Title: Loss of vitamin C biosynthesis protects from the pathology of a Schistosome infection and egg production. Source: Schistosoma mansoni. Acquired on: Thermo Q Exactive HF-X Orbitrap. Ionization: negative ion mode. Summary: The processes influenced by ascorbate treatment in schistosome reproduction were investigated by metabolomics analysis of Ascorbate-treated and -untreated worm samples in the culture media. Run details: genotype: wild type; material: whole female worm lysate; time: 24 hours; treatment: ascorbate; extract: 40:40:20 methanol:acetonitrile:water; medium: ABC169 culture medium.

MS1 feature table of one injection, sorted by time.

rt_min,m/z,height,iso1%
4.14,235.109,1.7e5,-
4.16,102.056,5.0e5,-
4.16,177.023,2.5e5,-
4.16,128.944,1.7e5,-
4.16,221.093,1.1e5,-
4.18,231.135,1.5e6,12
4.18,134.866,1.0e5,-
4.20,74.025,1.7e5,-
4.20,186.114,1.7e5,-
4.22,176.039,6.5e5,-
4.22,152.035,2.3e5,-
4.22,414.167,9.9e4,-
4.25,132.868,3.2e5,-
4.25,259.076,2.8e5,-
4.25,513.155,1.9e5,-
4.25,227.051,1.4e5,-
4.25,251.104,1.4e5,-
4.25,141.048,1.2e5,-
4.25,366.146,1.0e5,-
4.25,119.059,1.0e5,-
4.25,210.983,9.4e4,-
4.27,73.029,1.9e6,-
4.27,129.056,1.2e6,-
4.27,188.056,1.3e5,-
4.29,112.052,2.4e6,4
4.29,87.009,1.5e6,-
4.29,507.235,2.0e5,50
4.29,328.188,1.2e5,-
4.31,82.954,7.4e5,-
4.31,84.951,1.9e5,-
4.31,262.955,1.4e5,-
4.31,246.981,1.4e5,-
4.31,181.009,1.3e5,-
4.31,255.225,1.2e5,-
4.31,220.945,1.1e5,-
4.31,105.019,1.1e5,-
4.33,110.976,8.2e5,-
4.33,255.157,1.3e5,-
4.33,140.986,1.2e5,-
4.37,87.009,2.7e6,-
